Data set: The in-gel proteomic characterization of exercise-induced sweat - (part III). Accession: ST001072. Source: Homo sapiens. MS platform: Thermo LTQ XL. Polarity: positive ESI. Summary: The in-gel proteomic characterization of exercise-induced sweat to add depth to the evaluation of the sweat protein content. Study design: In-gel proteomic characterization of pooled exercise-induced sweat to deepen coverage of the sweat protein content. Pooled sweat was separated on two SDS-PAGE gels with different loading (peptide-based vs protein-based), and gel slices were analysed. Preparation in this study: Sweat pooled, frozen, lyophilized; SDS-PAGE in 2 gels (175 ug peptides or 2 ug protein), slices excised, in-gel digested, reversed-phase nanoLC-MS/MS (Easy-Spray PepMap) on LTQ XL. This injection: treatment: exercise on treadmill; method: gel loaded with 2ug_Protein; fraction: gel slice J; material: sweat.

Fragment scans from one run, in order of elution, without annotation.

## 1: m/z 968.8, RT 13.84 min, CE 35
* 560.4 <23.3>
* 561.1 <57.2>
* 696.8 <100.0>
* 832.3 <62.1>
* 832.9 <91.9>
* 853.9 <15.4>
* 854.8 <36.5>
* 875.0 <9.5>
* 905.0 <6.2>
* 925.4 <6.8>
* 930.5 <17.6>
* 948.5 <7.5>
* 950.4 <21.1>
* 951.1 <11.0>

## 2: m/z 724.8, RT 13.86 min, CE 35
* 431.0 <51.4>
* 587.8 <32.7>
* 588.9 <43.4>
* 609.9 <100.0>
* 610.9 <59.0>
* 630.9 <20.3>
* 648.8 <10.9>
* 661.1 <10.6>
* 680.4 <10.6>
* 688.8 <9.4>
* 698.9 <22.0>
* 704.8 <13.2>
* 706.1 <24.4>
* 706.9 <43.7>

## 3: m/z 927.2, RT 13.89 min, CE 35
* 698.2 <13.5>
* 790.9 <21.0>
* 794.7 <34.0>
* 808.4 <7.8>
* 812.4 <100.0>
* 813.1 <32.0>
* 830.5 <8.7>
* 837.5 <8.3>
* 866.5 <8.0>
* 904.7 <12.4>
* 906.0 <30.7>
* 907.9 <9.4>
* 908.8 <36.1>
* 909.5 <10.5>

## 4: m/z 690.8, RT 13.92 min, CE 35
* 554.0 <13.6>
* 555.0 <28.4>
* 575.7 <18.7>
* 576.9 <29.1>
* 594.9 <5.6>
* 596.2 <9.0>
* 596.9 <100.0>
* 613.7 <4.2>
* 614.7 <8.0>
* 671.0 <5.4>
* 672.3 <30.8>
* 673.1 <25.7>
* 677.8 <14.1>
* 690.8 <4.9>

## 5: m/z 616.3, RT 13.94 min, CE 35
* 276.2 <7.0>
* 373.2 <20.1>
* 390.3 <100.0>
* 424.2 <12.4>
* 442.2 <14.7>
* 501.7 <8.3>
* 521.7 <7.1>
* 522.9 <5.4>
* 538.4 <5.8>
* 554.5 <7.3>
* 572.2 <13.3>
* 597.6 <5.5>
* 598.3 <35.3>
* 599.4 <12.7>

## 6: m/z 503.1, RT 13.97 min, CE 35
* 221.1 <8.7>
* 265.0 <3.1>
* 281.1 <100.0>
* 298.6 <6.0>
* 299.2 <2.3>
* 341.0 <11.1>
* 389.0 <2.5>
* 409.0 <7.0>
* 415.1 <27.5>
* 484.0 <4.0>
* 484.9 <18.4>
* 486.0 <3.2>
* 494.1 <3.6>
* 502.8 <4.6>

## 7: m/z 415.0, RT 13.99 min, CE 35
* 301.0 <9.8>
* 320.9 <2.9>
* 327.0 <100.0>
* 344.6 <14.5>
* 396.3 <2.7>
* 397.0 <8.4>
* 398.0 <2.4>
* 399.1 <5.3>
* 406.2 <2.3>

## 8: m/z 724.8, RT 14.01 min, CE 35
* 431.0 <57.1>
* 587.9 <29.9>
* 589.1 <61.0>
* 609.2 <14.4>
* 609.9 <100.0>
* 611.0 <91.0>
* 627.9 <10.3>
* 630.8 <17.2>
* 667.3 <13.1>
* 689.2 <10.5>
* 703.6 <16.1>
* 705.9 <28.8>
* 707.0 <88.8>
* 708.3 <9.3>

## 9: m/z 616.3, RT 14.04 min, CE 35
* 355.2 <4.9>
* 372.2 <4.7>
* 373.2 <23.6>
* 390.3 <100.0>
* 397.3 <7.0>
* 424.1 <15.3>
* 442.3 <21.9>
* 479.8 <5.0>
* 502.0 <7.4>
* 538.5 <4.8>
* 554.3 <6.9>
* 572.4 <11.1>
* 598.3 <33.8>
* 599.3 <15.5>

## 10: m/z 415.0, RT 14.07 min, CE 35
* 301.1 <6.1>
* 321.0 <3.8>
* 327.0 <100.0>
* 344.2 <2.8>
* 345.0 <9.8>
* 396.4 <4.5>
* 397.1 <5.0>
* 399.0 <3.4>

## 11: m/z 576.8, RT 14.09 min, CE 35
* 439.8 <23.6>
* 440.9 <23.7>
* 461.9 <38.7>
* 462.8 <93.0>
* 479.8 <19.3>
* 480.9 <18.0>
* 482.0 <21.7>
* 483.1 <60.3>
* 513.1 <37.4>
* 519.5 <56.2>
* 557.1 <16.3>
* 558.2 <66.2>
* 559.1 <100.0>
* 567.7 <21.4>

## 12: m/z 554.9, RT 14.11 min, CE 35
* 419.1 <25.0>
* 440.1 <29.8>
* 440.9 <42.0>
* 460.4 <15.3>
* 461.0 <86.2>
* 478.1 <25.2>
* 478.8 <15.5>
* 497.4 <29.7>
* 523.3 <13.6>
* 530.8 <13.6>
* 535.9 <30.2>
* 537.0 <100.0>
* 545.0 <16.1>
* 546.2 <20.0>
